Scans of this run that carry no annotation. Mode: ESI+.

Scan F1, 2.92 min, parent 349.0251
```text
mz = 236.0324, height = 2
mz = 238.0113, height = 7
mz = 245.0712, height = 3
mz = 261.0276, height = 3
mz = 261.9860, height = 3
mz = 263.0423, height = 11
mz = 277.0216, height = 9
mz = 277.0565, height = 5
mz = 279.0397, height = 4
mz = 280.0027, height = 20
mz = 281.0538, height = 3
mz = 282.0201, height = 9
mz = 283.9980, height = 3
mz = 289.0576, height = 27
mz = 303.0133, height = 4
mz = 303.0373, height = 12
mz = 305.0145, height = 3
mz = 306.0070, height = 6
mz = 316.0461, height = 3
mz = 321.0281, height = 33
mz = 323.0467, height = 6
mz = 349.0255, height = 100
```

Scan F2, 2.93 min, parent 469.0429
```text
mz = 289.0087, height = 83
mz = 293.0037, height = 5
mz = 300.0030, height = 5
mz = 301.0090, height = 5
mz = 307.0185, height = 15
mz = 320.9983, height = 12
mz = 333.9886, height = 100
mz = 351.9996, height = 8
mz = 377.9812, height = 15
mz = 395.9897, height = 25
```

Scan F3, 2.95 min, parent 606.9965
```text
mz = 168.0090, height = 20
mz = 200.0142, height = 22
mz = 229.0166, height = 49
mz = 400.9688, height = 100
mz = 606.9905, height = 5
```

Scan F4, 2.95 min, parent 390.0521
```text
mz = 289.0571, height = 9
mz = 303.0404, height = 9
mz = 321.0269, height = 11
mz = 349.0253, height = 59
mz = 367.0360, height = 100
```

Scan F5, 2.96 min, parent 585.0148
```text
mz = 206.0268, height = 4
mz = 277.9396, height = 5
mz = 289.0087, height = 56
mz = 293.0046, height = 5
mz = 294.9410, height = 4
mz = 295.9493, height = 4
mz = 301.0082, height = 4
mz = 307.0192, height = 4
mz = 333.9892, height = 44
mz = 378.9864, height = 100
```

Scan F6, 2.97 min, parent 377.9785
```text
mz = 146.0604, height = 4
mz = 289.0087, height = 100
mz = 293.0030, height = 4
mz = 300.0007, height = 4
mz = 307.0190, height = 15
mz = 320.9984, height = 13
mz = 333.9886, height = 22
```

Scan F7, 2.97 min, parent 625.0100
```text
mz = 168.0088, height = 74
mz = 200.0137, height = 15
mz = 229.0169, height = 36
mz = 304.9402, height = 9
mz = 400.9683, height = 100
mz = 402.9669, height = 12
mz = 417.9712, height = 72
mz = 606.9974, height = 9
```

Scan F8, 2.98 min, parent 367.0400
```text
mz = 89.8608, height = 3
mz = 236.0329, height = 2
mz = 263.0434, height = 3
mz = 280.0029, height = 3
mz = 289.0574, height = 4
mz = 303.0386, height = 4
mz = 321.0257, height = 13
mz = 349.0253, height = 57
mz = 367.0362, height = 100
```

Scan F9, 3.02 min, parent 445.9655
```text
mz = 168.0087, height = 100
mz = 231.9426, height = 28
mz = 445.9670, height = 20
```

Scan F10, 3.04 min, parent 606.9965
```text
mz = 168.0089, height = 25
mz = 200.0137, height = 19
mz = 229.0167, height = 40
mz = 400.9684, height = 100
mz = 606.9929, height = 7
```

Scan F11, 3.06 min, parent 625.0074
```text
mz = 168.0088, height = 93
mz = 200.0133, height = 21
mz = 203.9486, height = 6
mz = 213.9566, height = 5
mz = 229.0169, height = 36
mz = 303.3305, height = 4
mz = 304.9409, height = 7
mz = 400.9684, height = 100
mz = 417.9716, height = 84
mz = 461.9748, height = 4
mz = 606.9892, height = 16
```

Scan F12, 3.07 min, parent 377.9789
```text
mz = 289.0087, height = 100
mz = 293.0038, height = 4
mz = 301.0089, height = 5
mz = 307.0192, height = 16
mz = 320.9989, height = 12
mz = 333.9889, height = 19
```

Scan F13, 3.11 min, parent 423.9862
```text
mz = 265.9953, height = 6
mz = 289.0089, height = 100
mz = 293.0034, height = 9
mz = 301.0077, height = 6
mz = 307.0193, height = 18
mz = 320.9971, height = 16
mz = 333.9886, height = 77
```

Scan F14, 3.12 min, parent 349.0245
```text
mz = 94.0651, height = 4
mz = 191.0647, height = 3
mz = 198.0340, height = 3
mz = 238.0111, height = 3
mz = 261.0267, height = 7
mz = 263.0424, height = 19
mz = 277.0222, height = 8
mz = 277.0579, height = 9
mz = 279.0367, height = 3
mz = 280.0027, height = 23
mz = 281.0542, height = 3
mz = 282.0188, height = 11
mz = 289.0581, height = 31
mz = 292.0038, height = 3
mz = 303.0410, height = 25
mz = 305.0126, height = 3
mz = 306.0065, height = 8
mz = 316.0466, height = 8
mz = 321.0281, height = 46
mz = 323.0453, height = 4
mz = 331.0150, height = 4
mz = 349.0208, height = 100
```

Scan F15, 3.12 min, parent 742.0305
```text
mz = 128.0527, height = 5
mz = 168.0090, height = 22
mz = 400.9684, height = 100
mz = 433.9484, height = 41
```

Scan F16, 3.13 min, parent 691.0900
```text
mz = 100.0213, height = 6
mz = 128.0526, height = 14
mz = 289.0580, height = 5
mz = 303.0188, height = 6
mz = 321.0282, height = 12
mz = 349.0253, height = 59
mz = 367.0359, height = 100
mz = 383.9927, height = 5
mz = 397.0621, height = 12
mz = 441.0523, height = 24
mz = 486.0709, height = 6
mz = 613.1199, height = 6
mz = 691.0952, height = 8
```

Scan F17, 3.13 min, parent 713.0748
```text
mz = 215.9381, height = 6
mz = 241.0945, height = 5
mz = 389.0178, height = 64
mz = 404.9930, height = 6
mz = 457.8653, height = 4
mz = 475.0009, height = 6
mz = 508.0540, height = 28
mz = 566.0453, height = 8
mz = 575.0950, height = 8
mz = 578.0413, height = 27
mz = 589.1133, height = 28
mz = 594.0161, height = 5
mz = 612.0302, height = 100
mz = 669.0874, height = 18
mz = 713.0762, height = 63
```

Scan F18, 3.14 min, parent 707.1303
```text
mz = 111.0915, height = 11
mz = 121.0735, height = 11
mz = 133.0734, height = 12
mz = 143.0102, height = 10
mz = 227.0789, height = 11
mz = 241.0945, height = 61
mz = 253.0945, height = 6
mz = 264.0119, height = 23
mz = 365.0598, height = 100
```

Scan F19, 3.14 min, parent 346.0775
```text
mz = 121.0283, height = 76
mz = 122.0316, height = 67
mz = 146.0269, height = 85
mz = 147.0308, height = 44
mz = 148.0224, height = 77
mz = 149.0260, height = 33
mz = 172.0425, height = 37
mz = 173.0462, height = 34
mz = 174.0383, height = 31
mz = 174.0546, height = 30
mz = 175.0581, height = 60
mz = 177.0741, height = 58
mz = 189.0690, height = 96
mz = 190.0723, height = 100
mz = 191.0640, height = 81
mz = 192.0679, height = 82
mz = 209.0281, height = 31
mz = 209.0458, height = 34
mz = 211.0411, height = 33
mz = 310.0929, height = 72
mz = 312.0893, height = 79
mz = 346.0774, height = 64
```

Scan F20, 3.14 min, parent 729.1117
```text
mz = 78.9590, height = 9
mz = 148.9642, height = 28
mz = 221.0329, height = 9
mz = 233.0330, height = 23
mz = 263.0766, height = 5
mz = 267.0203, height = 32
mz = 341.0532, height = 10
mz = 353.0539, height = 6
mz = 387.0417, height = 100
```

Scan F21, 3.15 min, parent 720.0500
```text
mz = 102.0370, height = 18
mz = 111.0915, height = 26
mz = 121.0287, height = 12
mz = 128.0523, height = 23
mz = 145.0793, height = 20
mz = 146.0268, height = 96
mz = 172.0427, height = 16
mz = 174.0546, height = 16
mz = 176.0701, height = 28
mz = 188.0607, height = 16
mz = 189.0689, height = 89
mz = 208.0423, height = 31
mz = 231.1130, height = 12
mz = 265.0996, height = 19
mz = 289.0085, height = 100
mz = 293.0025, height = 7
mz = 307.0188, height = 11
mz = 309.0898, height = 45
mz = 320.9993, height = 13
mz = 325.0662, height = 16
mz = 333.9880, height = 79
mz = 378.9857, height = 16
```

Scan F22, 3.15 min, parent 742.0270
```text
mz = 168.0090, height = 17
mz = 400.9682, height = 100
mz = 433.9478, height = 41
```

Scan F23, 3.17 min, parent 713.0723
```text
mz = 222.8720, height = 5
mz = 274.8743, height = 5
mz = 389.0179, height = 62
mz = 475.0051, height = 7
mz = 508.0533, height = 28
mz = 578.0410, height = 21
mz = 589.1120, height = 24
mz = 612.0314, height = 100
mz = 669.0814, height = 8
mz = 713.0757, height = 37
```

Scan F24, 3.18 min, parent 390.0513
```text
mz = 263.0425, height = 5
mz = 280.0042, height = 5
mz = 289.0577, height = 8
mz = 303.0413, height = 6
mz = 321.0276, height = 14
mz = 349.0252, height = 57
mz = 367.0358, height = 100
```

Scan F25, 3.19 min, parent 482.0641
```text
mz = 128.9825, height = 8
mz = 248.0195, height = 56
mz = 288.0384, height = 15
mz = 289.0460, height = 100
```

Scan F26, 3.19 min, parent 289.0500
```text
mz = 90.9764, height = 4
mz = 128.9826, height = 18
mz = 215.0396, height = 7
mz = 248.0196, height = 63
mz = 289.0459, height = 100
```

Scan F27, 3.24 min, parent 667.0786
```text
mz = 126.0371, height = 4
mz = 204.0474, height = 7
mz = 243.9859, height = 48
mz = 245.0741, height = 33
mz = 267.0558, height = 37
mz = 301.0435, height = 5
mz = 345.0336, height = 100
```

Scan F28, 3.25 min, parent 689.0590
```text
mz = 148.9644, height = 13
mz = 265.9678, height = 17
mz = 267.0552, height = 7
mz = 367.0154, height = 100
```

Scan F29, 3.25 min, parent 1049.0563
```text
mz = 148.9642, height = 10
mz = 265.9679, height = 22
mz = 267.0564, height = 8
mz = 300.0126, height = 4
mz = 335.3655, height = 4
mz = 367.0155, height = 100
mz = 382.9804, height = 18
mz = 384.9803, height = 5
mz = 565.9158, height = 5
mz = 727.0038, height = 69
```

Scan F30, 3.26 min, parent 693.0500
```text
mz = 168.0080, height = 5
mz = 349.0248, height = 6
mz = 367.0346, height = 6
mz = 474.9999, height = 14
mz = 592.0023, height = 100
mz = 693.0536, height = 29
```

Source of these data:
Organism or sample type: Pseudomonas
Acquired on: Q Exactive
Study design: Bioactivity-guided fractionation of a crude Pseudomonas extract. The extract was separated by solid-phase extraction steps and numbered fractions, which were analysed by LC-MS/MS.
Sample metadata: fraction: 4
Study: Fractions Pseudomonas
Keywords: Bioactivity guided fractionation
